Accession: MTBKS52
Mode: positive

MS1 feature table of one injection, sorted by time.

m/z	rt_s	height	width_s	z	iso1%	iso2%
679.261	479	2.4e1	8	-	-	-
680.277	480	2.4e1	3	-	-	-
302.260	480	3.2e1	10	-	-	-
485.293	480	2.2e1	6	-	-	-
636.224	481	2.8e1	5	-	-	-
273.217	481	2.0e1	3	-	-	-
640.251	481	2.6e1	5	-	-	-
885.229	482	2.2e1	4	-	-	-
557.158	484	3.0e1	8	1	40	-
128.953	488	7.0e1	70	-	-	-
186.958	490	5.1e1	21	-	-	-
141.961	490	4.9e1	10	-	-	-
111.985	492	2.4e1	10	-	-	-
111.520	497	1.9e1	27	-	-	-
186.959	498	4.3e1	16	-	-	-
115.967	506	2.3e1	22	-	-	-
139.986	510	2.6e1	5	-	-	-
111.984	511	2.9e1	13	-	-	-
432.236	515	2.2e1	11	-	-	-
169.982	520	2.1e1	11	-	-	-
115.966	520	2.5e1	13	-	-	-
154.996	530	2.2e1	7	-	-	-
130.967	530	5.8e1	9	-	-	-
186.957	532	5.1e1	7	-	-	-
141.962	533	5.5e1	51	-	-	-
288.288	533	2.3e1	6	-	-	-
139.990	535	2.1e1	5	-	-	-
130.968	536	5.3e1	50	-	-	-
113.965	538	6.3e1	155	-	-	-
111.520	538	1.9e1	6	-	-	-
275.200	539	2.1e1	7	-	-	-
111.985	541	2.2e1	13	-	-	-
186.959	542	3.7e1	6	-	-	-
487.107	544	4.7e1	4	-	-	-
115.968	544	2.6e1	10	-	-	-
425.139	544	5.6e1	5	-	-	-
486.095	544	5.6e1	13	-	-	-
389.184	545	8.0e1	12	-	-	-
826.268	545	3.6e1	7	1	81	-
288.291	547	4.9e1	12	-	-	-
366.043	548	2.6e1	5	-	-	-
411.169	548	2.6e1	9	-	-	-
106.074	548	2.4e1	4	-	-	-
139.988	548	2.1e1	6	-	-	-
488.264	548	3.6e1	11	-	-	-
467.234	548	3.2e1	5	-	-	-
797.334	549	3.3e1	9	-	-	-
434.248	549	2.2e1	6	-	-	-
440.099	549	2.1e1	6	-	-	-
790.383	550	7.6e1	10	-	-	-
425.135	550	5.3e1	7	-	-	-
147.065	550	2.6e1	10	-	-	-
369.171	551	4.5e1	9	-	-	-
405.216	551	3.8e1	6	-	-	-
419.227	552	5.8e1	13	1	28	-
791.388	552	4.4e1	7	-	-	-
487.098	552	3.5e1	7	-	-	-
440.091	552	2.2e1	6	-	-	-
267.126	553	8.2e1	4	-	-	-
281.105	553	5.0e1	3	-	-	-
475.249	553	4.6e1	9	-	-	-
100.508	554	1.9e1	11	-	-	-
110.020	555	2.0e1	4	-	-	-
169.978	555	2.5e1	13	-	-	-
258.244	556	2.3e1	4	-	-	-
115.970	556	2.0e1	4	-	-	-
141.958	557	3.4e1	9	-	-	-
111.984	557	2.0e1	13	-	-	-
128.953	559	5.2e1	36	-	-	-
288.292	562	2.5e1	5	-	-	-
186.959	564	5.5e1	20	-	-	-
111.984	566	2.4e1	5	-	-	-
316.285	566	2.1e1	6	-	-	-
288.297	568	2.0e1	5	-	-	-
241.886	570	2.0e1	9	-	-	-
186.958	570	4.2e1	5	-	-	-
128.950	571	4.6e1	6	-	-	-
141.959	573	4.4e1	10	-	-	-
316.281	574	3.1e1	5	-	-	-
111.983	574	2.4e1	4	-	-	-
275.206	580	1.9e1	9	-	-	-
186.961	583	4.9e1	26	-	-	-
130.969	583	5.0e1	23	-	-	-
953.489	583	2.4e1	5	-	-	-
141.960	584	4.5e1	4	-	-	-
1179.126	585	2.9e1	4	-	-	-
115.964	586	2.9e1	11	-	-	-
141.962	587	5.0e1	9	-	-	-
953.298	587	3.3e1	5	-	-	-
1192.112	587	2.3e1	6	1	43	-
947.887	588	2.3e1	3	-	-	-
953.496	588	4.4e1	9	-	-	-
1179.136	588	3.8e1	2	2	128	-
943.499	588	3.3e1	8	-	-	-
953.093	588	3.2e1	11	-	-	-
947.899	588	1.9e1	14	-	-	-
1191.376	589	5.5e1	6	1	32	-
1179.378	589	5.5e1	7	2	81	-
943.895	589	4.5e1	10	1	42	-
944.104	589	3.4e1	9	-	-	-
943.703	589	3.4e1	8	-	-	-
111.982	589	2.2e1	8	-	-	-
1191.131	589	3.3e1	10	2	115	-
944.302	589	3.1e1	9	-	-	-
947.698	589	2.2e1	11	-	-	-
953.292	590	4.4e1	4	-	-	-
1191.869	590	2.7e1	8	-	-	-
1178.878	590	2.3e1	6	-	-	-
947.304	590	2.0e1	10	-	-	-
944.504	590	3.1e1	6	-	-	-
954.101	590	2.4e1	4	-	-	-
1179.128	591	3.7e1	5	1	68	-
953.693	591	3.3e1	9	-	-	-
1191.362	593	2.4e1	4	-	-	-
139.988	593	2.6e1	23	-	-	-
183.082	595	3.6e1	10	-	-	-
241.887	595	2.1e1	14	-	-	-
128.953	596	4.7e1	33	-	-	-
111.982	597	2.1e1	14	-	-	-
110.017	597	2.9e1	20	-	-	-
115.965	601	2.3e1	8	-	-	-
415.212	604	5.3e1	5	-	-	-
111.521	604	2.2e1	14	-	-	-
186.960	605	3.3e1	15	-	-	-
446.258	607	3.2e1	11	-	-	-
130.968	608	4.4e1	16	-	-	-
346.294	608	3.8e1	5	-	-	-
415.214	609	5.5e1	4	-	-	-
141.962	610	4.4e1	22	-	-	-
110.016	611	2.5e1	3	-	-	-
100.508	612	2.8e1	8	-	-	-
186.957	613	3.1e1	2	-	-	-
293.205	613	1.9e1	7	-	-	-
346.295	614	7.1e1	10	-	-	-
1044.526	614	2.1e1	6	-	-	-
262.229	615	2.9e1	5	-	-	-
338.236	615	2.6e1	10	-	-	-
191.179	615	2.6e1	6	-	-	-
735.296	615	2.3e1	5	-	-	-
499.315	615	1.9e1	4	-	-	-
366.143	615	8.0e1	9	-	-	-
1033.533	615	4.4e1	10	-	-	-
368.641	616	3.6e1	13	-	-	-
355.279	616	3.2e1	5	-	-	-
361.318	616	2.1e1	7	-	-	-
673.297	616	2.8e1	4	-	-	-
1406.673	616	2.3e1	3	-	-	-
186.961	617	2.9e1	9	-	-	-
309.206	617	2.4e1	7	-	-	-
406.175	617	1.9e1	5	-	-	-
696.399	617	3.6e1	7	-	-	-
731.793	617	2.2e1	6	-	-	-
734.309	618	2.2e1	5	-	-	-
1032.537	618	6.0e1	12	-	-	-
573.241	619	2.4e1	8	-	-	-
262.232	619	3.2e1	5	-	-	-
404.334	620	5.3e1	5	-	-	-
569.235	620	4.5e1	7	-	-	-
381.263	620	4.4e1	12	-	-	-
568.230	620	3.4e1	6	-	-	-
130.970	620	2.9e1	3	-	-	-
404.340	621	4.4e1	8	-	-	-
243.212	621	4.4e1	12	-	-	-
135.118	621	2.0e1	6	-	-	-
368.144	621	8.1e1	13	-	-	-
367.646	621	6.7e1	13	-	-	-
733.298	621	5.8e1	10	1	43	-
366.647	621	3.7e1	12	-	-	-
678.380	621	3.6e1	7	-	-	-
1033.548	621	2.8e1	11	1	65	-
735.284	621	2.6e1	8	-	-	-
575.264	621	2.6e1	3	-	-	-
730.781	621	1.9e1	10	-	-	-
1043.507	622	4.4e1	7	1	98	58
633.275	622	3.6e1	8	-	-	-
1376.729	622	6.5e1	8	-	-	-
707.316	622	5.5e1	8	-	-	-
1152.650	622	4.7e1	5	1	46	-
569.243	622	3.8e1	11	1	42	-
593.248	622	3.0e1	3	-	-	-
615.296	622	3.0e1	9	-	-	-
1407.671	622	2.7e1	8	-	-	-
1353.727	622	2.2e1	3	-	-	-
673.298	623	5.2e1	5	-	-	-
708.398	623	4.1e1	5	1	49	-
1042.511	623	3.0e1	8	2	97	-
715.324	623	2.9e1	5	-	-	-
697.376	623	2.7e1	6	-	-	-
728.288	623	2.6e1	7	-	-	-
358.161	623	2.2e1	4	-	-	-
703.348	623	2.1e1	6	-	-	-
571.241	623	5.7e1	13	1	30	-
708.418	623	4.5e1	3	-	-	-
406.179	623	2.6e1	5	1	35	-
733.285	624	4.6e1	4	-	-	-
661.360	624	4.1e1	4	-	-	-
779.303	624	2.9e1	9	-	-	-
139.990	625	2.5e1	5	-	-	-
113.967	626	4.2e1	5	1	14	-
381.259	627	3.9e1	3	-	-	-
